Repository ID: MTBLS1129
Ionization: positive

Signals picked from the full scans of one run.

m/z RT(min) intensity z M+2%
787.605 10.20 2.2e3 - -
163.098 10.21 2.6e3 - -
245.099 10.21 2.2e3 - -
430.378 10.21 1.0e4 1 -
236.070 10.21 4.2e3 - -
444.330 10.22 2.5e3 - -
248.055 10.23 3.4e3 - -
218.151 10.24 2.4e3 - -
787.599 10.24 2.1e3 - -
832.586 10.25 2.3e3 - -
488.358 10.25 4.6e3 - -
220.026 10.25 4.2e3 - -
532.379 10.36 3.7e3 - -
166.103 10.37 4.9e3 - -
248.059 10.37 2.7e3 - -
220.026 10.39 4.0e3 - -
279.096 10.40 6.0e3 - -
236.073 10.40 4.9e3 - -
217.107 10.41 8.1e3 - -
166.106 10.42 5.4e3 - -
532.387 10.42 4.3e3 - -
406.262 10.43 2.1e3 - -
532.382 10.43 4.8e3 - -
217.104 10.44 8.4e3 - -
164.119 10.49 2.5e3 - -
152.118 10.49 2.2e3 - -
312.154 10.49 2.1e3 - -
370.358 10.50 1.3e4 - -
141.000 10.50 7.9e3 - -
316.934 10.50 6.1e3 - -
310.310 10.50 6.0e3 - -
280.097 10.50 5.6e3 - -
167.992 10.50 5.2e3 - -
138.103 10.51 6.9e3 - -
150.102 10.51 5.4e3 - -
274.276 10.51 2.9e3 - -
111.091 10.51 1.0e4 1 -
230.141 10.51 2.5e3 - -
126.067 10.53 2.1e3 - -
97.076 10.53 6.0e3 - -
740.557 10.55 2.4e3 - -
199.188 10.57 3.1e3 - -
185.115 10.57 7.2e3 - -
338.346 10.57 3.2e3 1 -
534.485 10.57 2.3e3 - -
149.931 10.58 1.0e4 - -
437.190 10.58 4.2e3 - -
588.532 10.58 2.7e3 1 -
361.235 10.58 1.6e4 1 -
359.240 10.58 1.2e4 - -
121.966 10.58 1.1e4 - -
713.441 10.58 9.4e3 - -
217.104 10.58 9.4e3 - -
229.142 10.58 9.0e3 - -
301.076 10.58 5.9e3 - -
123.963 10.58 5.4e3 - -
425.213 10.58 5.0e3 1 -
254.138 10.58 4.6e3 - -
106.956 10.58 4.4e3 - -
191.128 10.58 3.6e3 - -
316.930 10.58 2.7e3 - -
561.412 10.58 2.6e3 - -
243.941 10.58 2.3e3 - -
148.087 10.59 8.9e3 - -
576.410 10.59 7.3e3 - -
532.383 10.59 6.1e3 - -
207.124 10.59 3.6e3 - -
204.124 10.59 3.4e3 - -
177.113 10.59 3.3e3 - -
175.097 10.59 2.6e3 - -
821.519 10.59 1.0e4 - -
524.274 10.59 1.0e4 - -
745.479 10.59 6.4e3 - -
213.113 10.59 3.1e3 - -
818.597 10.60 1.6e4 - -
858.591 10.60 1.4e4 - -
721.472 10.60 1.0e4 - -
142.984 10.60 7.9e3 - -
309.090 10.60 7.4e3 - -
922.553 10.60 6.9e3 - -
859.611 10.60 6.3e3 - -
719.461 10.60 3.2e3 - -
793.559 10.60 1.5e4 - -
748.524 10.60 1.4e4 - -
805.071 10.60 1.1e4 1 -
784.864 10.60 9.4e3 - -
860.611 10.60 9.1e3 - -
766.052 10.60 8.8e3 - -
738.524 10.60 8.2e3 - -
868.536 10.60 7.5e3 - -
216.950 10.60 7.1e3 - -
223.990 10.60 6.0e3 - -
866.510 10.60 4.9e3 - -
722.513 10.61 1.6e4 - -
383.789 10.61 1.6e4 2 -
477.756 10.61 1.5e4 - -
750.040 10.61 1.5e4 - -
381.744 10.61 1.5e4 2 -
397.753 10.61 1.4e4 - -
731.525 10.61 1.4e4 - -
